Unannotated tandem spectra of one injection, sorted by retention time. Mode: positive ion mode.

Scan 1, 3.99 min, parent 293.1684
picco 107.076: 19
picco 129.065: 19
picco 131.085: 20
picco 135.114: 19
picco 140.104: 24
picco 145.069: 23
picco 147.116: 18
picco 160.130: 100
picco 162.091: 21
picco 163.117: 18
picco 164.155: 17
picco 169.016: 19
picco 170.044: 17
picco 171.125: 20
picco 175.110: 19
picco 185.158: 20
picco 193.054: 22
picco 193.117: 21
picco 197.111: 18
picco 203.140: 26
picco 204.006: 19
picco 219.175: 21
picco 238.116: 25
picco 240.113: 18
picco 241.193: 21
picco 255.125: 25
picco 257.191: 19
picco 263.141: 19
picco 265.140: 23
picco 270.084: 21
picco 273.204: 23
picco 275.136: 21
picco 275.198: 17
picco 277.216: 51
picco 291.191: 47
picco 293.168: 27

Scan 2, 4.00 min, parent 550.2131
picco 101.116: 14
picco 137.059: 11
picco 164.127: 13
picco 166.118: 12
picco 184.125: 12
picco 187.112: 11
picco 191.110: 13
picco 213.079: 15
picco 216.187: 12
picco 220.098: 13
picco 226.956: 17
picco 263.138: 12
picco 272.128: 14
picco 278.206: 50
picco 279.213: 12
picco 280.206: 16
picco 294.185: 27
picco 295.193: 13
picco 297.216: 13
picco 324.133: 11
picco 342.100: 12
picco 342.310: 15
picco 354.116: 15
picco 362.678: 16
picco 382.172: 100
picco 383.173: 25
picco 384.168: 53
picco 386.219: 11
picco 408.242: 13
picco 410.230: 11
picco 435.738: 14
picco 495.293: 13
picco 530.308: 14
picco 547.358: 18
picco 548.274: 85
picco 548.368: 11

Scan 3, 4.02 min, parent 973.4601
picco 134.093: 39
picco 144.105: 43
picco 155.106: 40
picco 187.134: 37
picco 194.017: 61
picco 241.144: 41
picco 253.130: 37
picco 269.218: 37
picco 278.211: 100
picco 293.220: 43
picco 301.167: 38
picco 341.225: 46
picco 357.107: 55
picco 368.258: 46
picco 374.185: 39
picco 419.283: 43
picco 447.256: 49
picco 492.155: 38
picco 495.288: 42
picco 496.259: 43
picco 498.271: 42
picco 505.279: 41
picco 519.292: 40
picco 522.210: 46
picco 527.276: 51
picco 552.290: 39
picco 557.211: 47
picco 682.135: 37
picco 690.166: 54
picco 700.434: 47
picco 723.180: 39
picco 747.480: 40
picco 763.669: 46
picco 825.469: 49
picco 868.578: 45
picco 971.545: 43

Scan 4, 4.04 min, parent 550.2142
picco 97.101: 9
picco 145.060: 8
picco 157.100: 8
picco 180.988: 10
picco 192.157: 9
picco 223.165: 12
picco 261.110: 9
picco 278.207: 20
picco 283.167: 9
picco 306.119: 9
picco 310.181: 9
picco 320.145: 35
picco 321.141: 10
picco 355.182: 9
picco 382.174: 83
picco 383.178: 22
picco 383.258: 8
picco 384.171: 30
picco 397.219: 10
picco 399.069: 8
picco 400.146: 8
picco 405.750: 10
picco 432.253: 9
picco 437.111: 8
picco 446.239: 8
picco 456.702: 8
picco 485.250: 9
picco 487.347: 10
picco 504.248: 9
picco 505.885: 8
picco 529.740: 9
picco 530.235: 8
picco 536.986: 9
picco 541.297: 8
picco 542.751: 9
picco 548.276: 100

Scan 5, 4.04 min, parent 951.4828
picco 100.113: 8
picco 130.053: 10
picco 130.125: 17
picco 213.170: 8
picco 239.139: 14
picco 241.155: 34
picco 242.157: 9
picco 243.167: 8
picco 257.145: 18
picco 311.209: 8
picco 313.043: 8
picco 321.360: 9
picco 324.218: 9
picco 341.241: 30
picco 342.238: 8
picco 343.250: 9
picco 351.147: 8
picco 352.231: 9
picco 355.239: 16
picco 368.254: 100
picco 369.255: 16
picco 370.232: 23
picco 373.244: 11
picco 437.198: 9
picco 451.284: 8
picco 469.304: 12
picco 480.188: 8
picco 480.252: 8
picco 483.267: 9
picco 509.261: 9
picco 582.381: 20
picco 624.150: 8
picco 695.466: 65
picco 696.476: 36
picco 697.462: 16
picco 713.481: 11

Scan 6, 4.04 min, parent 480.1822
picco 95.052: 43
picco 95.087: 41
picco 100.108: 40
picco 130.084: 84
picco 143.099: 43
picco 145.108: 38
picco 149.099: 38
picco 154.089: 38
picco 174.130: 42
picco 177.056: 40
picco 199.140: 42
picco 202.065: 39
picco 214.118: 47
picco 234.112: 38
picco 237.139: 46
picco 273.180: 44
picco 279.165: 49
picco 297.076: 41
picco 305.287: 38
picco 306.081: 40
picco 347.692: 47
picco 348.167: 41
picco 354.773: 44
picco 359.722: 49
picco 361.252: 44
picco 371.198: 40
picco 374.207: 38
picco 401.239: 94
picco 411.295: 51
picco 418.221: 41
picco 435.066: 41
picco 441.310: 42
picco 464.272: 44
picco 468.272: 47
picco 477.217: 59
picco 478.233: 100

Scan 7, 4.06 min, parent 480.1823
picco 70.015: 33
picco 97.062: 40
picco 130.087: 90
picco 149.126: 33
picco 151.071: 33
picco 183.123: 70
picco 191.137: 33
picco 201.053: 35
picco 201.161: 37
picco 241.151: 37
picco 250.948: 39
picco 257.150: 43
picco 271.211: 37
picco 306.147: 35
picco 329.223: 53
picco 332.200: 33
picco 333.210: 34
picco 339.233: 32
picco 347.247: 42
picco 354.264: 33
picco 354.792: 45
picco 368.255: 65
picco 369.261: 100
picco 370.238: 35
picco 411.313: 34
picco 411.803: 57
picco 434.270: 37
picco 441.276: 34
picco 446.211: 33
picco 452.287: 34
picco 456.314: 45
picco 457.460: 33
picco 459.272: 33
picco 477.277: 37
picco 478.239: 59
picco 478.300: 51

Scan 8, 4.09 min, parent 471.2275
picco 134.059: 67
picco 135.128: 71
picco 143.087: 99
picco 147.084: 62
picco 156.101: 75
picco 172.113: 63
picco 173.057: 58
picco 173.102: 80
picco 180.039: 60
picco 187.129: 58
picco 191.033: 71
picco 212.067: 78
picco 232.119: 63
picco 233.105: 62
picco 240.111: 59
picco 243.049: 59
picco 265.156: 58
picco 270.083: 74
picco 273.193: 63
picco 277.174: 59
picco 311.194: 62
picco 316.191: 63
picco 333.046: 58
picco 347.224: 67
picco 359.243: 67
picco 382.713: 58
picco 388.225: 63
picco 390.266: 66
picco 417.200: 60
picco 434.033: 59
picco 437.352: 59
picco 448.730: 66
picco 450.359: 63
picco 468.276: 62
picco 468.350: 60
picco 469.312: 100

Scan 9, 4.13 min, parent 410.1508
picco 131.079: 82
picco 163.115: 73
picco 166.107: 65
picco 174.066: 63
picco 203.146: 78
picco 204.145: 62
picco 223.161: 77
picco 237.151: 92
picco 238.111: 73
picco 239.176: 57
picco 261.155: 62
picco 274.106: 62
picco 275.201: 67
picco 283.153: 100
picco 292.163: 90
picco 317.160: 58
picco 343.260: 63
picco 348.184: 77
picco 365.070: 67
picco 390.317: 88
picco 392.246: 60
picco 396.168: 65
picco 407.291: 65
picco 408.234: 52
picco 408.306: 72

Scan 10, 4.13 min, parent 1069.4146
picco 353.073: 4
picco 393.200: 3
picco 402.371: 3
picco 410.675: 3
picco 433.222: 3
picco 463.250: 4
picco 464.251: 5
picco 464.321: 3
picco 465.322: 3
picco 466.286: 3
picco 468.295: 4
picco 469.273: 3
picco 472.308: 3
picco 473.263: 5
picco 475.271: 3
picco 476.204: 3
picco 479.252: 3
picco 495.815: 3
picco 501.783: 5
picco 548.774: 3
picco 569.323: 3
picco 621.836: 5
picco 622.256: 3
picco 622.302: 6
picco 622.344: 4
picco 624.314: 100
picco 625.318: 39
picco 626.313: 35
picco 627.312: 6
picco 628.328: 3
picco 643.283: 3
picco 726.348: 3
picco 766.882: 3
picco 845.460: 3
picco 846.438: 3
picco 922.478: 3

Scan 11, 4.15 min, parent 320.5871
picco 97.010: 28
picco 177.099: 23
picco 183.966: 20
picco 220.965: 25
picco 223.069: 22
picco 232.169: 20
picco 238.974: 22
picco 241.060: 22
picco 248.056: 53
picco 257.057: 76
picco 262.096: 84
picco 274.093: 25
picco 280.104: 100
picco 281.087: 28
picco 294.120: 48
picco 297.116: 24
picco 300.110: 36
picco 312.122: 73
picco 313.131: 31
picco 318.107: 36

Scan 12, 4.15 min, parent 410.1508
picco 128.035: 95
picco 167.019: 69
picco 177.062: 76
picco 179.120: 66
picco 180.064: 86
picco 199.090: 78
picco 202.958: 64
picco 210.148: 62
picco 213.016: 62
picco 215.098: 66
picco 237.103: 71
picco 282.155: 66
picco 291.097: 100
picco 291.186: 86
picco 326.105: 62
picco 328.125: 62
picco 331.119: 60
picco 334.146: 64
picco 356.341: 83
picco 360.181: 81
picco 377.204: 64
picco 390.994: 76
picco 393.015: 78
picco 393.206: 88
picco 407.185: 62
picco 408.173: 98

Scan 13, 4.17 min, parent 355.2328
picco 109.016: 76
picco 132.017: 91
picco 136.996: 69
picco 140.942: 70
picco 182.936: 65
picco 208.793: 76
picco 226.950: 72
picco 229.049: 65
picco 268.087: 89
picco 273.068: 93
picco 279.056: 98
picco 289.998: 87
picco 290.988: 100
picco 304.116: 67
picco 312.136: 76
picco 323.047: 65
picco 336.098: 78
picco 337.051: 67
picco 339.007: 72
picco 353.139: 80

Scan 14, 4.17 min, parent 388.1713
picco 91.012: 15
picco 95.044: 16
picco 121.046: 16
picco 123.020: 12
picco 125.000: 15
picco 131.869: 13
picco 134.043: 14
picco 140.039: 14
picco 141.049: 12
picco 147.047: 14
picco 148.041: 13
picco 154.997: 11
picco 156.059: 14
picco 158.009: 14
picco 164.026: 14
picco 166.045: 100
picco 167.029: 14
picco 168.030: 12
picco 184.047: 38
picco 185.051: 12
picco 212.066: 38
picco 213.068: 24
picco 214.068: 16
picco 230.069: 28
picco 259.962: 11
picco 262.096: 11
picco 263.027: 13
picco 273.051: 11
picco 274.071: 11
picco 296.042: 21
picco 298.031: 21
picco 342.022: 38
picco 352.077: 16
picco 353.100: 13
picco 385.187: 17
picco 386.069: 29

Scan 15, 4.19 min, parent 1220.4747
picco 424.125: 3
picco 426.124: 1
picco 456.143: 1
picco 570.149: 2
picco 602.169: 5
picco 603.171: 2
picco 604.166: 1
picco 621.137: 1
picco 624.148: 100
picco 625.150: 21
picco 626.144: 10

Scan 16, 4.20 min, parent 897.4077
picco 100.087: 41
picco 110.061: 39
picco 113.030: 49
picco 188.064: 35
picco 194.120: 45
picco 205.078: 38
picco 211.044: 41
picco 218.008: 38
picco 218.034: 40
picco 244.092: 50
picco 248.090: 37
picco 274.161: 36
picco 275.127: 35
picco 297.217: 43
picco 328.105: 36
picco 382.111: 37
picco 386.147: 39
picco 420.149: 39
picco 432.095: 24
picco 458.163: 37
picco 476.088: 38
picco 487.125: 37
picco 508.123: 29
picco 508.197: 39
picco 556.168: 42
picco 572.234: 38
picco 595.195: 59
picco 624.146: 44
picco 657.075: 36
picco 865.082: 34
picco 865.295: 100
picco 866.296: 60
picco 869.770: 35
picco 893.249: 37
picco 895.298: 24

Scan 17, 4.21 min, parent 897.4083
picco 160.122: 49
picco 167.028: 47
picco 176.096: 61
picco 229.122: 57
picco 248.138: 52
picco 257.138: 68
picco 267.153: 55
picco 311.191: 47
picco 315.240: 66
picco 317.201: 55
picco 320.174: 52
picco 422.231: 66
picco 424.130: 59
picco 458.183: 54
picco 458.865: 47
picco 462.212: 48
picco 463.060: 48
picco 465.079: 54
picco 465.186: 61
picco 471.278: 54
picco 479.264: 54
picco 498.275: 52
picco 543.243: 60
picco 566.086: 48
picco 597.499: 47
picco 609.189: 52
picco 623.266: 56
picco 624.276: 100
picco 625.291: 54
picco 646.279: 51
picco 749.441: 47
picco 756.424: 62
picco 848.432: 56
picco 865.491: 56
picco 866.487: 68
picco 894.504: 61

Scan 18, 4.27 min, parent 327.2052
picco 125.089: 32
picco 141.069: 36
picco 144.076: 44
picco 147.111: 43
picco 160.956: 36
picco 175.113: 42
picco 179.039: 36
picco 220.128: 33
picco 231.174: 44
picco 241.194: 36
picco 249.179: 42
picco 257.153: 54
picco 264.256: 35
picco 265.257: 33
picco 269.927: 35
picco 273.183: 39
picco 277.179: 100
picco 279.221: 35
picco 285.275: 79
picco 294.103: 32
picco 294.267: 39
picco 298.161: 48
picco 299.179: 45
picco 300.295: 44
picco 325.201: 48
picco 325.275: 23

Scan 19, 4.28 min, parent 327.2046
picco 118.039: 39
picco 121.063: 45
picco 130.089: 38
picco 131.085: 35
picco 137.059: 39
picco 145.098: 82
picco 175.107: 37
picco 181.116: 36
picco 196.141: 38
picco 201.132: 39
picco 213.131: 44
picco 215.045: 42
picco 225.982: 38
picco 228.261: 38
picco 238.132: 38
picco 249.173: 37
picco 251.168: 50
picco 260.171: 43
picco 267.264: 44
picco 268.269: 37
picco 277.178: 100
picco 278.178: 43
picco 282.282: 44
picco 285.277: 77
picco 286.277: 45
picco 294.066: 36
picco 298.009: 45
picco 299.161: 36
picco 300.284: 63
picco 304.165: 36
picco 305.061: 55
picco 309.302: 37
picco 309.900: 38
picco 325.203: 95
picco 325.234: 36
picco 327.201: 70

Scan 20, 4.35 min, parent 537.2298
picco 133.052: 22
picco 145.103: 45
picco 149.056: 22
picco 149.092: 23
picco 151.076: 23
picco 191.110: 20
picco 201.093: 22
picco 217.157: 26
picco 256.150: 22
picco 262.120: 24
picco 280.113: 22
picco 282.192: 22
picco 303.163: 30
picco 303.192: 53
picco 390.250: 23
picco 391.368: 21
picco 397.001: 21
picco 416.916: 21
picco 417.127: 26
picco 419.246: 25
picco 421.220: 44
picco 441.326: 28
picco 461.279: 49
picco 462.246: 27
picco 462.309: 33
picco 473.323: 31
picco 474.325: 23
picco 480.311: 21
picco 491.321: 27
picco 495.777: 22
picco 501.242: 24
picco 519.287: 24
picco 522.283: 23
picco 534.257: 60
picco 534.375: 22
picco 535.325: 100

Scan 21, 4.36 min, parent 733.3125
picco 141.102: 31
picco 172.114: 26
picco 174.090: 23
picco 181.002: 23
picco 224.078: 30
picco 273.134: 23
picco 278.202: 23
picco 278.228: 31
picco 286.891: 24
picco 293.084: 28
picco 293.159: 23
picco 327.251: 31
picco 330.155: 24
picco 331.092: 23
picco 379.245: 23
picco 384.166: 27
picco 426.091: 27
picco 426.153: 34
picco 435.689: 28
picco 472.181: 25
picco 475.560: 33
picco 483.223: 26
picco 496.291: 25
picco 498.296: 100
picco 499.297: 38
picco 522.315: 26
picco 580.267: 23
picco 615.121: 30
picco 615.328: 23
picco 624.304: 27
picco 640.692: 23
picco 670.450: 29
picco 684.127: 27
picco 705.266: 25
picco 716.391: 25
picco 729.449: 35

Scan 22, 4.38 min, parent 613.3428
picco 103.056: 66
picco 134.091: 62
picco 145.098: 67
picco 187.107: 84
picco 190.083: 64
picco 242.147: 71
picco 272.158: 72
picco 310.058: 80
picco 317.077: 62
picco 337.107: 62
picco 338.112: 67
picco 338.991: 75
picco 348.148: 77
picco 361.210: 71
picco 365.238: 62
picco 377.252: 72
picco 411.248: 61
picco 413.272: 66
picco 425.167: 69
picco 451.328: 77
picco 471.148: 77
picco 478.798: 100
picco 513.413: 62
picco 529.067: 62
picco 552.819: 79
picco 562.206: 79
picco 572.314: 62
picco 575.455: 71
picco 582.108: 67
picco 593.323: 62
picco 594.827: 64
picco 604.860: 72
picco 610.344: 72
picco 610.432: 71
picco 610.899: 74
picco 611.288: 72

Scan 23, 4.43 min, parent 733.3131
picco 125.060: 26
picco 151.032: 25
picco 173.086: 25
picco 177.127: 25
picco 206.149: 26
picco 278.207: 44
picco 291.152: 26
picco 294.975: 28
picco 299.148: 38
picco 313.103: 27
picco 335.217: 26
picco 361.089: 25
picco 389.182: 26
picco 407.174: 28
picco 427.278: 25
picco 428.245: 26
picco 441.263: 26
picco 476.258: 31
picco 498.119: 26
picco 498.297: 100
picco 498.465: 25
picco 498.688: 35
picco 499.300: 52
picco 536.751: 29
picco 567.998: 32
picco 613.358: 26
picco 633.370: 48
picco 670.467: 34
picco 698.271: 28
picco 715.623: 32
picco 717.394: 26
picco 721.758: 29
picco 726.432: 26
picco 730.427: 33
picco 731.407: 30
picco 731.462: 75

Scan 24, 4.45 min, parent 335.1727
picco 107.082: 47
picco 121.100: 48
picco 123.116: 44
picco 131.081: 49
picco 135.929: 62
picco 136.884: 53
picco 139.998: 48
picco 151.073: 47
picco 158.009: 48
picco 167.100: 69
picco 169.094: 47
picco 169.120: 55
picco 178.082: 55
picco 189.127: 59
picco 198.118: 45
picco 203.146: 44
picco 210.956: 48
picco 229.125: 76
picco 237.053: 59
picco 240.185: 55
picco 253.152: 47
picco 257.201: 45
picco 258.291: 45
picco 260.165: 47
picco 264.098: 63
picco 270.143: 48
picco 282.155: 53
picco 282.242: 65
picco 296.130: 45
picco 300.270: 52
picco 301.218: 53
picco 302.249: 57
picco 309.242: 55
picco 319.225: 100
picco 320.223: 47
picco 333.193: 50

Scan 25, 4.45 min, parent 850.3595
picco 137.103: 32
picco 157.104: 34
picco 251.136: 45
picco 313.275: 35
picco 337.235: 32
picco 341.093: 39
picco 344.187: 34
picco 353.275: 32
picco 356.905: 33
picco 357.198: 36
picco 379.196: 42
picco 400.161: 54
picco 401.278: 38
picco 448.212: 34
picco 462.240: 35
picco 463.942: 35
picco 488.221: 36
picco 504.248: 32
picco 504.342: 33
picco 563.966: 38
picco 574.290: 38
picco 589.157: 40
picco 625.194: 36
picco 640.455: 45
picco 683.742: 34
picco 687.441: 32
picco 694.349: 35
picco 696.344: 100
picco 697.345: 71
picco 748.335: 36
picco 761.010: 35
picco 761.328: 32
picco 793.767: 39
picco 797.117: 37
picco 846.496: 35
picco 846.572: 32

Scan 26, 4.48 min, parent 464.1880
picco 105.071: 12
picco 123.077: 9
picco 130.078: 10
picco 140.104: 10
picco 153.137: 9
picco 157.097: 10
picco 165.166: 9
picco 181.093: 9
picco 236.061: 9
picco 268.116: 9
picco 269.188: 10
picco 286.055: 10
picco 286.176: 9
picco 287.241: 12
picco 304.124: 9
picco 327.197: 10
picco 340.675: 8
picco 342.153: 10
picco 343.236: 9
picco 347.851: 9
picco 351.889: 9
picco 357.145: 11
picco 362.168: 9
picco 378.691: 9
picco 397.846: 9
picco 399.269: 9
picco 407.090: 8
picco 408.131: 10
picco 415.240: 9
picco 417.855: 9
picco 423.126: 8
picco 428.279: 12
picco 430.179: 10
picco 444.723: 8
picco 461.250: 9
picco 462.234: 100

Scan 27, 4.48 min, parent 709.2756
picco 100.112: 10
picco 136.006: 10
picco 140.083: 15
picco 167.115: 11
picco 172.129: 11
picco 183.147: 11
picco 195.067: 10
picco 243.142: 10
picco 254.747: 10
picco 306.119: 14
picco 316.109: 12
picco 327.227: 28
picco 328.234: 11
picco 334.125: 10
picco 387.183: 20
picco 403.176: 22
picco 405.173: 16
picco 413.158: 13
picco 414.169: 17
picco 431.174: 17
picco 473.328: 13
picco 484.202: 22
picco 494.064: 10
picco 516.267: 14
picco 528.240: 10
picco 553.507: 10
picco 575.278: 15
picco 595.303: 15
picco 613.311: 27
picco 614.317: 15
picco 615.319: 12
picco 641.310: 100
picco 642.310: 24
picco 643.314: 13
picco 646.355: 12
picco 705.435: 10

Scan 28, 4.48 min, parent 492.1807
picco 97.064: 69
picco 114.091: 63
picco 133.093: 47
picco 135.088: 47
picco 136.087: 54
picco 164.108: 100
picco 169.052: 54
picco 189.124: 61
picco 192.104: 48
picco 195.067: 64
picco 227.087: 71
picco 228.129: 70
picco 243.949: 60
picco 246.113: 59
picco 252.155: 64
picco 261.132: 54
picco 261.228: 48
picco 267.989: 48
picco 277.134: 58
picco 288.923: 57
picco 295.241: 60
picco 324.951: 61
picco 352.677: 60
picco 362.721: 55
picco 367.248: 53
picco 379.229: 66
picco 411.316: 59
picco 416.299: 48
picco 425.820: 82
picco 440.282: 52
picco 441.290: 48
picco 447.304: 78
picco 473.397: 52
picco 474.290: 48
picco 475.213: 52
picco 476.398: 48

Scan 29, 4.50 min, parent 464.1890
picco 109.066: 12
picco 117.068: 12
picco 119.088: 12
picco 125.096: 12
picco 135.109: 12
picco 149.092: 11
picco 149.138: 12
picco 163.155: 21
picco 172.111: 11
picco 190.129: 13
picco 232.131: 12
picco 249.053: 13
picco 262.922: 13
picco 264.270: 11
picco 271.161: 14
picco 275.117: 11
picco 278.208: 12
picco 289.221: 16
picco 332.164: 15
picco 344.150: 12
picco 349.136: 14
picco 352.718: 11
picco 362.226: 13
picco 376.909: 12
picco 378.672: 15
picco 388.158: 11
picco 410.913: 14
picco 427.258: 11
picco 427.377: 12
picco 428.280: 14
picco 434.942: 11
picco 446.244: 12
picco 448.313: 13
picco 461.206: 13
picco 462.203: 80
picco 462.233: 100

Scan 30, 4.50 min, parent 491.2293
picco 125.062: 53
picco 131.082: 45
picco 133.102: 49
picco 147.080: 53
picco 159.111: 48
picco 164.101: 47
picco 171.126: 49
picco 179.109: 71
picco 210.110: 51
picco 227.084: 57
picco 232.055: 62
picco 233.145: 62
picco 248.981: 45
picco 259.203: 55
picco 263.100: 45
picco 263.168: 51
picco 282.238: 55
picco 288.941: 58
picco 316.160: 62
picco 329.262: 47
picco 351.169: 55
picco 360.222: 62
picco 379.224: 53
picco 404.237: 61
picco 411.244: 55
picco 413.276: 63
picco 413.972: 44
picco 415.280: 58
picco 429.346: 69
picco 447.308: 100
picco 456.379: 47
picco 473.281: 73
picco 474.286: 47
picco 476.245: 74
picco 479.233: 47
picco 482.256: 67

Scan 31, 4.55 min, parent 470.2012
picco 121.102: 15
picco 123.081: 15
picco 135.077: 11
picco 148.111: 13
picco 159.116: 13
picco 175.108: 10
picco 176.142: 10
picco 177.128: 28
picco 178.132: 13
picco 194.150: 9
picco 204.137: 52
picco 207.133: 9
picco 212.156: 9
picco 222.148: 30
picco 223.149: 12
picco 232.128: 11
picco 240.159: 12
picco 242.129: 19
picco 255.189: 9
picco 311.154: 9
picco 312.210: 9
picco 406.249: 31
picco 408.243: 14
picco 416.276: 14
picco 418.251: 12
picco 424.265: 10
picco 434.242: 48
picco 435.244: 9
picco 436.238: 20
picco 437.234: 9
picco 452.256: 100
picco 453.257: 23
picco 454.254: 42
picco 455.258: 14
picco 467.248: 21
picco 468.263: 33

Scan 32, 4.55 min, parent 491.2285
picco 100.110: 65
picco 101.118: 54
picco 133.100: 57
picco 144.098: 58
picco 161.119: 70
picco 162.008: 53
picco 164.112: 57
picco 189.140: 52
picco 211.141: 67
picco 233.150: 60
picco 252.154: 54
picco 276.201: 63
picco 280.170: 49
picco 288.916: 60
picco 299.148: 58
picco 303.205: 67
picco 315.206: 51
picco 317.204: 55
picco 329.244: 60
picco 333.133: 58
picco 346.143: 51
picco 359.217: 49
picco 360.247: 51
picco 362.276: 63
picco 387.156: 51
picco 418.823: 57
picco 444.320: 49
picco 446.710: 69
picco 447.198: 63
picco 447.303: 59
picco 456.262: 53
picco 471.336: 49
picco 473.281: 100
picco 473.367: 61
picco 489.243: 72
picco 491.232: 76

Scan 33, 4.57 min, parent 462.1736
picco 131.092: 20
picco 133.100: 20
picco 145.101: 15
picco 149.065: 15
picco 169.101: 17
picco 189.170: 16
picco 207.124: 18
picco 239.180: 15
picco 245.194: 15
picco 252.124: 25
picco 279.188: 16
picco 320.223: 15
picco 347.202: 18
picco 354.246: 16
picco 358.794: 21
picco 368.049: 17
picco 368.129: 16
picco 373.201: 16
picco 377.209: 16
picco 381.317: 19
picco 382.195: 18
picco 385.273: 18
picco 387.206: 16
picco 392.876: 16
picco 401.114: 15
picco 401.310: 15
picco 406.492: 17
picco 425.196: 17
picco 429.263: 20
picco 444.236: 17
picco 444.316: 15
picco 446.192: 24
picco 446.266: 15
picco 459.304: 16
picco 460.195: 15
picco 460.298: 100

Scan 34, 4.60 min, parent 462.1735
picco 135.077: 55
picco 137.096: 45
picco 145.098: 46
picco 149.128: 53
picco 158.111: 47
picco 159.119: 47
picco 173.131: 44
picco 178.101: 60
picco 208.036: 46
picco 221.145: 48
picco 240.984: 46
picco 273.197: 61
picco 273.220: 48
picco 290.186: 50
picco 295.196: 53
picco 316.135: 51
picco 343.247: 53
picco 357.070: 70
picco 362.183: 51
picco 365.321: 46
picco 366.932: 57
picco 373.140: 56
picco 379.175: 46
picco 382.281: 53
picco 385.255: 45
picco 388.209: 46
picco 414.049: 51
picco 416.006: 52
picco 425.311: 53
picco 432.187: 52
picco 440.253: 54
picco 443.377: 53
picco 447.295: 50
picco 459.261: 46
picco 459.445: 60
picco 460.302: 100

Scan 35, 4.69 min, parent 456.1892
picco 77.960: 11
picco 103.056: 10
picco 119.087: 10
picco 128.023: 25
picco 137.094: 10
picco 143.154: 13
picco 146.059: 10
picco 148.073: 11
picco 154.040: 17
picco 156.023: 14
picco 164.070: 24
picco 165.071: 18
picco 166.165: 11
picco 167.138: 11
picco 172.053: 60
picco 174.057: 11
picco 182.036: 29
picco 200.047: 100
picco 201.050: 15
picco 202.046: 32
picco 206.197: 22
picco 207.174: 15
picco 225.185: 14
picco 317.195: 15
picco 370.244: 10
picco 377.114: 20
picco 381.239: 10
picco 385.099: 10
picco 402.265: 25
picco 412.374: 13
picco 425.226: 12
picco 436.245: 15
picco 438.535: 10
picco 441.143: 11
picco 453.218: 10
picco 454.297: 13

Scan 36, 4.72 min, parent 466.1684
picco 116.054: 16
picco 165.125: 16
picco 178.119: 18
picco 181.101: 18
picco 192.102: 20
picco 194.167: 24
picco 204.134: 18
picco 234.144: 85
picco 235.149: 34
picco 247.161: 17
picco 254.074: 23
picco 258.080: 16
picco 270.127: 17
picco 280.103: 16
picco 300.178: 17
picco 306.707: 18
picco 313.198: 16
picco 325.267: 17
picco 330.875: 23
picco 331.023: 18
picco 339.211: 21
picco 354.234: 19
picco 382.215: 20
picco 391.065: 21
picco 402.207: 19
picco 402.275: 17
picco 404.773: 19
picco 423.745: 22
picco 440.027: 20
picco 443.096: 18
picco 445.075: 21
picco 446.244: 31
picco 450.218: 20
picco 463.301: 20
picco 464.249: 100
picco 464.322: 28

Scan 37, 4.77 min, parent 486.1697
picco 121.100: 30
picco 130.087: 30
picco 134.061: 30
picco 151.078: 30
picco 204.095: 40
picco 223.080: 30
picco 239.910: 35
picco 251.108: 36
picco 252.096: 31
picco 261.122: 33
picco 262.140: 100
picco 285.033: 30
picco 290.131: 30
picco 307.146: 32
picco 349.129: 34
picco 353.185: 34
picco 365.184: 38
picco 393.188: 30
picco 403.125: 32
picco 403.244: 52
picco 410.203: 58
picco 426.312: 35
picco 429.510: 31
picco 445.730: 35
picco 452.262: 54
picco 458.213: 30
picco 476.771: 37
picco 481.265: 32
picco 482.298: 49
picco 482.355: 34
picco 483.228: 48
picco 483.285: 58
picco 483.344: 48
picco 484.199: 66
picco 484.268: 99
picco 484.357: 56

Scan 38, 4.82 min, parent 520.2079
picco 140.076: 78
picco 184.125: 59
picco 196.079: 38
picco 207.110: 48
picco 262.935: 57
picco 265.931: 38
picco 277.127: 43
picco 307.178: 40
picco 328.176: 45
picco 336.045: 46
picco 336.121: 38
picco 338.138: 40
picco 339.218: 41
picco 359.209: 42
picco 361.138: 55
picco 363.149: 41
picco 372.064: 53
picco 382.185: 100
picco 382.226: 42
picco 383.118: 38
picco 383.184: 38
picco 384.183: 39
picco 391.017: 40
picco 413.137: 35
picco 426.366: 46
picco 439.130: 38
picco 440.244: 48
picco 441.209: 48
picco 458.724: 46
picco 482.387: 46
picco 483.244: 38
picco 500.288: 41
picco 518.198: 38
picco 518.248: 26
picco 518.316: 43

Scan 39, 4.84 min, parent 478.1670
picco 107.084: 35
picco 136.150: 35
picco 165.087: 35
picco 170.977: 32
picco 171.113: 36
picco 181.093: 45
picco 190.121: 38
picco 207.116: 32
picco 239.119: 41
picco 264.066: 31
picco 314.026: 32
picco 316.146: 38
picco 318.069: 34
picco 322.178: 33
picco 325.170: 34
picco 328.234: 33
picco 337.136: 35
picco 339.053: 40
picco 348.108: 35
picco 360.194: 53
picco 362.221: 34
picco 367.267: 38
picco 371.155: 31
picco 375.195: 32
picco 381.286: 33
picco 391.431: 36
picco 411.211: 41
picco 424.737: 34
picco 426.209: 32
picco 427.353: 33
picco 442.254: 44
picco 457.677: 46
picco 461.652: 33
picco 475.315: 54
picco 476.237: 100
picco 476.248: 77

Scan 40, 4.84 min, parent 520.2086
picco 133.107: 25
picco 160.046: 26
picco 179.066: 22
picco 181.905: 24
picco 182.120: 32
picco 221.166: 26
picco 229.173: 22
picco 235.069: 24
picco 252.008: 26
picco 258.185: 24
picco 271.958: 22
picco 278.006: 25
picco 320.223: 23
picco 325.167: 22
picco 335.123: 27
picco 339.248: 22
picco 341.211: 27
picco 350.860: 22
picco 371.159: 30
picco 382.173: 100
picco 384.178: 23
picco 385.232: 32
picco 404.197: 25
picco 424.318: 29
picco 442.284: 22
picco 447.231: 29
picco 457.272: 24
picco 458.209: 29
picco 459.219: 29
picco 476.728: 22
picco 484.203: 26
picco 486.329: 27
picco 491.128: 22
picco 496.256: 22
picco 501.210: 29
picco 517.280: 25

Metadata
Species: Cyanobacteria
MS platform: maXis
Preparation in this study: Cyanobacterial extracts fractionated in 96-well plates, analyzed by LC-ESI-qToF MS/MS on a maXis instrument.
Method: LC-ESI-qToF MS/MS, maXis
Title: Cyanobacteria
